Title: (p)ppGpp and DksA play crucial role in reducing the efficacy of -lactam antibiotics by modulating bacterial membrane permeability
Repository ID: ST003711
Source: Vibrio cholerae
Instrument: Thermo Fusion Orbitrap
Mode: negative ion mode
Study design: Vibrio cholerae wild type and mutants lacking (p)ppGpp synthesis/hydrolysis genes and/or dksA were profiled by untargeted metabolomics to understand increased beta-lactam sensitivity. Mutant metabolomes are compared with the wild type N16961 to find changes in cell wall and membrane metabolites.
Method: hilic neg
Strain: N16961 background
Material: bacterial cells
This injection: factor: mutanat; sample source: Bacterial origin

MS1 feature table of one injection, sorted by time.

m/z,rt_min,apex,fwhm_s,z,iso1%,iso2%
157.052,9.59,4.9e3,30,-,-,-
144.066,9.59,4.9e3,53,-,-,-
101.024,9.62,5.0e4,71,-,-,-
432.873,9.62,7.9e3,195,-,-,-
112.023,9.62,7.8e3,209,-,-,-
135.031,9.62,5.9e3,44,-,-,-
588.751,9.62,5.2e3,92,-,-,-
408.771,9.65,6.2e3,248,-,-,-
141.092,9.68,5.6e3,335,-,-,-
378.886,9.71,6.5e3,168,-,-,-
624.746,9.71,5.6e3,35,-,-,-
241.181,9.74,6.0e3,41,-,-,-
161.945,9.74,5.1e3,204,-,-,-
348.786,9.74,5.0e3,78,-,-,-
476.863,9.74,5.0e3,46,-,-,-
648.791,9.77,6.2e3,188,-,-,-
526.834,9.77,4.9e3,23,-,-,-
452.836,9.80,8.5e3,360,-,-,-
622.749,9.80,6.1e3,92,-,-,-
127.076,9.80,5.5e3,357,-,-,-
646.793,9.83,7.2e3,85,-,-,-
173.551,9.83,6.3e3,23,-,-,-
384.784,9.86,5.0e3,215,-,-,-
225.186,9.89,9.0e3,117,-,-,-
426.794,9.89,8.2e3,220,-,-,-
246.872,9.89,7.4e3,170,-,-,-
444.823,9.89,5.8e3,294,-,-,-
468.792,9.92,6.0e3,41,-,-,-
121.039,9.92,6.0e3,165,-,-,-
171.103,9.94,3.7e4,60,-,-,-
88.040,9.94,1.9e4,488,-,-,-
135.031,9.94,6.7e3,21,-,-,-
120.057,9.94,5.2e3,21,-,-,-
134.047,9.97,3.6e4,30,-,-,-
297.153,9.97,1.6e4,300,-,-,-
108.020,9.97,5.1e3,117,-,-,-
132.057,9.97,5.0e3,69,-,-,-
338.775,10.03,5.6e3,140,-,-,-
220.793,10.03,5.0e3,25,-,-,-
378.865,10.06,5.1e3,46,-,-,-
510.795,10.09,5.6e3,23,-,-,-
228.848,10.12,9.8e3,154,-,-,-
108.902,10.15,5.7e4,97,-,-,-
588.751,10.15,7.2e3,23,-,-,-
213.186,10.15,6.1e3,220,-,-,-
502.790,10.15,5.0e3,94,-,-,-
354.859,10.18,1.2e4,349,-,-,-
230.840,10.21,9.9e3,248,-,-,-
135.031,10.21,5.6e3,32,-,-,-
180.840,10.24,9.5e3,44,-,-,-
155.046,10.24,4.9e3,14,-,-,-
83.025,10.27,3.5e4,174,-,-,-
135.921,10.27,9.5e3,328,-,-,-
101.024,10.30,5.0e4,19,-,-,-
134.047,10.30,3.5e4,18,-,-,-
178.062,10.30,5.5e3,39,-,-,-
524.771,10.33,7.8e3,19,-,-,-
336.778,10.33,5.2e3,34,-,-,-
286.807,10.33,5.0e3,19,-,-,-
420.779,10.39,6.0e3,18,-,-,-
312.172,10.42,8.5e3,37,-,-,-
134.865,10.42,5.7e3,19,-,-,-
622.749,10.42,5.4e3,124,-,-,-
522.779,10.42,4.9e3,131,-,-,-
468.868,10.45,7.0e3,179,-,-,-
306.853,10.45,5.9e3,14,-,-,-
155.071,10.45,5.0e3,198,-,-,-
344.849,10.48,9.2e3,193,-,-,-
382.886,10.51,5.5e3,74,-,-,-
227.983,10.51,5.0e3,14,-,-,-
572.860,10.54,9.4e3,83,-,-,-
352.213,10.54,4.9e3,149,-,-,-
254.891,10.56,5.5e3,432,-,-,-
134.047,10.62,3.4e4,41,-,-,-
270.216,10.62,5.9e3,213,-,-,-
312.927,10.65,5.6e3,48,-,-,-
89.024,10.74,4.9e4,9,-,-,-
133.014,10.74,3.9e4,12,-,-,-
372.813,10.74,5.7e3,296,-,-,-
348.786,10.74,5.1e3,21,-,-,-
230.845,10.77,6.0e3,44,-,-,-
215.010,10.80,6.8e3,92,-,-,-
375.275,10.80,6.4e3,195,-,-,-
157.051,10.80,5.4e3,78,-,-,-
318.922,10.80,5.3e3,27,-,-,-
121.041,10.80,4.8e3,14,-,-,-
444.941,10.83,4.8e3,12,-,-,-
180.840,10.86,9.4e3,18,-,-,-
133.014,10.89,4.0e4,138,-,-,-
662.767,10.89,5.2e3,58,-,-,-
466.870,10.92,1.0e4,499,-,-,-
113.061,10.92,5.1e3,160,-,-,-
108.902,10.95,5.8e4,243,-,-,-
101.024,10.95,5.0e4,107,-,-,-
394.859,10.98,1.7e4,365,-,-,-
135.031,10.98,6.1e3,32,-,-,-
134.036,10.98,5.9e3,131,-,-,-
132.057,10.98,5.0e3,48,-,-,-
173.082,11.01,4.8e3,106,-,-,-
548.816,11.04,1.1e4,227,-,-,-
